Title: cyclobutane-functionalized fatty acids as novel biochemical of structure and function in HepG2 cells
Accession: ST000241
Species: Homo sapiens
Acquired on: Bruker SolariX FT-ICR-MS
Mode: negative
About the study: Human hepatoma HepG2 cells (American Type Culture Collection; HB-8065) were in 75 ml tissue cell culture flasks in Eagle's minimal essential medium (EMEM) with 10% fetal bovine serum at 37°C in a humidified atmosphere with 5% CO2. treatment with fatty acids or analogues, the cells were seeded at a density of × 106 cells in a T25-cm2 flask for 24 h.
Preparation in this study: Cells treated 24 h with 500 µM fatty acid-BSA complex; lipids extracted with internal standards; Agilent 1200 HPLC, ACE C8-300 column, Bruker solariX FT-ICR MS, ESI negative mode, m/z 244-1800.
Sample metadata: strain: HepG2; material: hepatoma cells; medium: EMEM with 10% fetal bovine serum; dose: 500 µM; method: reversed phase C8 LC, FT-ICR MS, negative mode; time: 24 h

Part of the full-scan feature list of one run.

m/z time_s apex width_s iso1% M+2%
956.531 1403 2.5e5 8 - -
791.524 1406 2.5e5 10 74 -
784.530 1406 2.1e5 13 61 -
775.513 1407 1.9e5 30 - -
779.544 1408 2.8e5 53 - -
879.535 1410 4.4e5 13 - -
828.517 1410 2.0e5 18 58 -
804.575 1410 1.8e5 57 - -
756.500 1411 4.4e5 14 48 -
873.580 1411 1.9e5 39 - -
880.539 1413 2.0e5 25 - -
704.471 1414 1.9e5 20 53 -
753.570 1415 3.4e5 13 52 -
806.556 1415 2.8e5 75 - -
846.563 1417 1.2e6 64 - -
655.502 1417 3.0e5 19 - -
804.519 1419 8.1e5 19 46 15
809.531 1419 2.9e5 15 - -
808.528 1422 5.5e5 15 - -
797.513 1422 2.4e5 8 35 -
857.494 1423 1.4e6 10 55 19
733.533 1423 1.9e5 31 - -
778.541 1424 5.3e5 65 - -
830.532 1426 6.5e5 20 53 -
905.549 1427 9.0e5 10 54 -
759.519 1427 5.3e5 18 29 -
807.481 1427 2.6e5 15 - -
627.472 1427 2.1e5 25 - -
883.508 1428 2.3e6 9 50 17
758.515 1429 1.1e6 19 - -
834.498 1430 2.0e5 19 - -
806.476 1431 3.3e5 13 - -
850.536 1433 2.8e5 56 - -
833.495 1434 5.0e5 19 - -
872.577 1436 3.9e5 55 - -
810.544 1438 2.5e5 24 67 -
832.490 1438 1.9e5 17 - -
851.540 1438 1.9e5 61 - -
800.524 1439 2.9e5 94 - -
760.473 1441 4.1e5 10 52 -
679.501 1441 2.3e5 16 - -
933.578 1441 1.9e5 10 74 -
832.548 1443 1.4e6 20 54 15
907.564 1443 1.1e6 16 58 -
653.486 1443 3.7e5 33 - -
732.501 1445 4.9e5 22 - -
654.489 1445 2.1e5 10 - -
874.593 1446 7.6e5 71 49 -
871.509 1446 2.0e5 13 - -
745.485 1448 2.9e5 9 62 -
733.504 1449 2.1e5 19 - -
760.531 1450 1.4e6 17 46 11
984.562 1451 2.3e5 7 - -
848.579 1452 2.2e6 94 53 -
909.522 1452 4.2e5 12 63 -
731.506 1453 1.9e5 14 - -
782.478 1453 2.1e5 17 60 -
786.545 1454 2.2e6 17 45 13
773.514 1458 5.4e5 12 50 -
710.460 1459 2.4e5 15 41 -
848.557 1459 2.2e5 53 - -
683.532 1460 1.2e6 15 - -
922.582 1460 6.3e5 11 63 21
859.510 1461 2.2e6 10 48 16
732.465 1461 4.3e5 14 - -
801.527 1462 1.9e5 116 - -
830.532 1462 7.3e5 22 - -
684.535 1463 6.6e5 13 22 -
733.468 1463 2.1e5 21 - -
736.475 1464 1.4e6 13 58 12
655.502 1464 8.0e5 15 39 16
295.196 1465 5.3e5 5 - -
850.585 1465 4.1e5 71 - -
831.536 1465 3.7e5 22 - -
758.515 1468 1.7e6 19 46 -
709.546 1468 7.4e5 14 49 16
1771.980 1470 2.5e5 8 88 -
885.524 1471 1.4e7 11 54 15
295.196 1471 8.2e5 8 50 -
835.511 1471 1.4e6 12 57 14
442.785 1471 2.2e5 11 - -
760.547 1472 3.1e5 27 - -
631.518 1472 2.2e5 23 - -
686.462 1473 4.0e5 13 42 -
758.480 1473 2.6e5 22 - -
682.519 1474 6.6e5 15 - -
861.526 1475 2.6e6 13 47 -
784.530 1475 2.1e6 13 55 -
906.589 1475 3.5e5 11 59 -
681.516 1477 1.4e6 18 - -
633.534 1477 1.9e5 21 - -
761.534 1479 1.4e6 16 34 -
859.565 1480 1.9e5 18 - -
713.479 1480 2.6e5 13 - -
832.548 1481 1.5e6 19 48 15
707.530 1482 8.3e5 20 61 -
744.545 1482 4.3e5 10 41 -
858.562 1482 3.0e5 17 - -
784.495 1482 2.5e5 32 - -
760.531 1483 3.3e6 17 - -
